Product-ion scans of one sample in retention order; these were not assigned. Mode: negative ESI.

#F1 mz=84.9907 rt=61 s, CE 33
strong (>30%): 84.991
medium (5-30%): 57.994

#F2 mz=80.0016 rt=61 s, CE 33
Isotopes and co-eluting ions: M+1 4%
strong (>30%): 80.002
weak (<5%): 55.957 65.148

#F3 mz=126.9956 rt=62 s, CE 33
strong (>30%): 59.014 126.995
medium (5-30%): 61.988 82.996

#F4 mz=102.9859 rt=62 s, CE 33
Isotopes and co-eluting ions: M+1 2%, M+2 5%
strong (>30%): 76.007 102.986
medium (5-30%): 59.014

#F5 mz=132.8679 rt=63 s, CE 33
strong (>30%): 132.868
medium (5-30%): 132.900 133.015 133.027 133.040
weak (<5%): 132.888 132.930 133.003 133.051 133.066

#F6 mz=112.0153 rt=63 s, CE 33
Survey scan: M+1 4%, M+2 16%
strong (>30%): 68.996 112.015
weak (<5%): 87.729

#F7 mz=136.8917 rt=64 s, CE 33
strong (>30%): 136.892
medium (5-30%): 65.999 94.981
weak (<5%): 55.980 66.010 76.970 79.957 93.034 94.030 99.926

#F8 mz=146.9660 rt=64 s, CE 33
strong (>30%): 61.988
medium (5-30%): 146.966

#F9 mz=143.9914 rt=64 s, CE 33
strong (>30%): 61.988
weak (<5%): 143.991

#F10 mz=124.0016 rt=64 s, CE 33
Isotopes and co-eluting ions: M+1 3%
strong (>30%): 59.014 79.957 124.003

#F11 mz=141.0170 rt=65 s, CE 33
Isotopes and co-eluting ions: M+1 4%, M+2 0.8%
strong (>30%): 59.014
medium (5-30%): 141.017

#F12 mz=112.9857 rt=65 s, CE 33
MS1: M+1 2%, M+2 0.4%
strong (>30%): 68.996 112.986

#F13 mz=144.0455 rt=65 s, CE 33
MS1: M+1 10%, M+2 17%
strong (>30%): 61.988 144.045

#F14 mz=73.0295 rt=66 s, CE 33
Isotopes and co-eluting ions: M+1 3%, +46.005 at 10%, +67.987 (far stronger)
strong (>30%): 73.029
medium (5-30%): 72.993

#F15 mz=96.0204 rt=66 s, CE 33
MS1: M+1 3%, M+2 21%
strong (>30%): 96.020
weak (<5%): 58.928 78.885

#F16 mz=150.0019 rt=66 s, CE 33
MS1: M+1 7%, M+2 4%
strong (>30%): 150.002
weak (<5%): 53.992 108.045

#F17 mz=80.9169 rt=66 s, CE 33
strong (>30%): 80.917
medium (5-30%): 80.965
weak (<5%): 81.005 81.034

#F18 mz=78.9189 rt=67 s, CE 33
strong (>30%): 78.919
weak (<5%): 51.886 58.387 62.785 67.375

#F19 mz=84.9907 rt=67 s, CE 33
strong (>30%): 84.991
medium (5-30%): 57.994

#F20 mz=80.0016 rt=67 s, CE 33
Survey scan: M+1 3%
strong (>30%): 80.002
weak (<5%): 69.906

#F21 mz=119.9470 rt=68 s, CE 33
strong (>30%): 61.988 93.021
medium (5-30%): 66.010 119.947

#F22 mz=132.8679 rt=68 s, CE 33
strong (>30%): 132.868
weak (<5%): 50.944

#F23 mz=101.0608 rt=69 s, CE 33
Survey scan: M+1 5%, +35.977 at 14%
strong (>30%): 101.061
medium (5-30%): 74.004

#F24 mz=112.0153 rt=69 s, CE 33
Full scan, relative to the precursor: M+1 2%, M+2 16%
strong (>30%): 112.015
medium (5-30%): 68.996 70.030

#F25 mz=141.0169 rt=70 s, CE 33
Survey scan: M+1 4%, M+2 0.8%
strong (>30%): 59.014
medium (5-30%): 141.017

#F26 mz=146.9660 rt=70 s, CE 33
strong (>30%): 61.988
medium (5-30%): 146.966

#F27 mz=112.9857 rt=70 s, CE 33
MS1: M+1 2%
strong (>30%): 68.996
medium (5-30%): 112.986

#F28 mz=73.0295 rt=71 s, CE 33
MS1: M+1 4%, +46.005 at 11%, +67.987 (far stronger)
strong (>30%): 73.029
medium (5-30%): 72.993

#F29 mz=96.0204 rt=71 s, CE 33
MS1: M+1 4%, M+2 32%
strong (>30%): 96.020
weak (<5%): 66.010 69.009

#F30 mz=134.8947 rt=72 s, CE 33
strong (>30%): 93.035 134.895
medium (5-30%): 66.010 92.026 93.020 108.031 120.021
weak (<5%): 65.999 99.926 108.022

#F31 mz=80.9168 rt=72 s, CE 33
strong (>30%): 80.917
medium (5-30%): 80.965
weak (<5%): 81.005 81.033

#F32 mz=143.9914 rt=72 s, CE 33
strong (>30%): 61.988

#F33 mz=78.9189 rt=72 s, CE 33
strong (>30%): 78.919
weak (<5%): 64.963 73.052

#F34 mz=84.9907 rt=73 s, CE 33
strong (>30%): 84.991
medium (5-30%): 57.993
weak (<5%): 57.035 78.949

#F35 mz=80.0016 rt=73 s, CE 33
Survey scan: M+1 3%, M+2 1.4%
strong (>30%): 80.002
weak (<5%): 57.925

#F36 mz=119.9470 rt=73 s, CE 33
strong (>30%): 61.988 93.021
medium (5-30%): 66.010 79.957 119.947

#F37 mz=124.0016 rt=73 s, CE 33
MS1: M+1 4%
strong (>30%): 59.014 124.003
medium (5-30%): 88.108 97.101

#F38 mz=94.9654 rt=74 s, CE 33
strong (>30%): 76.970 94.965
medium (5-30%): 68.014 79.958
weak (<5%): 68.049

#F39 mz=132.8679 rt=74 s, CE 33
strong (>30%): 132.868
weak (<5%): 106.029 119.917

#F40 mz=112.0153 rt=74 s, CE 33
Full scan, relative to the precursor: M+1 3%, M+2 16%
strong (>30%): 68.996 112.015
weak (<5%): 70.929

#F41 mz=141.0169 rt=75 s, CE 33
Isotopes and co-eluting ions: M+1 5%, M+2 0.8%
strong (>30%): 59.014
medium (5-30%): 141.017

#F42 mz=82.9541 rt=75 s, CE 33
strong (>30%): 82.954
weak (<5%): 66.959

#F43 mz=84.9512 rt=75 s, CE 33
strong (>30%): 84.951
medium (5-30%): 57.994

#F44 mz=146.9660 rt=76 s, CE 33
strong (>30%): 61.988
medium (5-30%): 146.966

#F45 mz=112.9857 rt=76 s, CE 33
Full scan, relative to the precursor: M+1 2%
strong (>30%): 68.996 112.986

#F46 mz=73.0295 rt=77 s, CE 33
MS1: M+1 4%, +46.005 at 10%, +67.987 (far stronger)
strong (>30%): 73.030
weak (<5%): 64.241 64.361

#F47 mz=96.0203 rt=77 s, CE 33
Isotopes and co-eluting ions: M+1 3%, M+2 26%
strong (>30%): 96.020
weak (<5%): 78.944

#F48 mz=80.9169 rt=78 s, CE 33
strong (>30%): 80.917
medium (5-30%): 80.965

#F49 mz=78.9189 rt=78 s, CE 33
strong (>30%): 78.919
weak (<5%): 59.208 61.717

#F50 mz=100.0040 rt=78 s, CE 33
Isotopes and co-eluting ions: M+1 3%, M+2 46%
strong (>30%): 100.004
medium (5-30%): 73.165 73.459

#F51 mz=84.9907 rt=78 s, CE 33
strong (>30%): 84.991
medium (5-30%): 57.993
weak (<5%): 56.049

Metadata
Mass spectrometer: Thermo Orbitrap Exploris 120
Preparation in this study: 25 mg colon homogenized in cold 80% methanol, dried, reconstituted; HILIC (BEH Amide) LC on Orbitrap Exploris 120, negative ESI, m/z 70-1050; pooled QC injected every 10 runs.
Study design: Tests whether loss of TIGAR in intestinal epithelium changes glycolysis and pentose phosphate pathway metabolites in mouse colon. Colon tissue from floxed control and epithelium-specific TIGAR knockout mice was compared with and without DSS-induced colitis, 3 mice per group.
This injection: run type: pooled QC; chromatography: HILIC; ACQUITY UPLC BEH Amide (150 x 2.1 mm, 1.7 μm); material: Colon
Title: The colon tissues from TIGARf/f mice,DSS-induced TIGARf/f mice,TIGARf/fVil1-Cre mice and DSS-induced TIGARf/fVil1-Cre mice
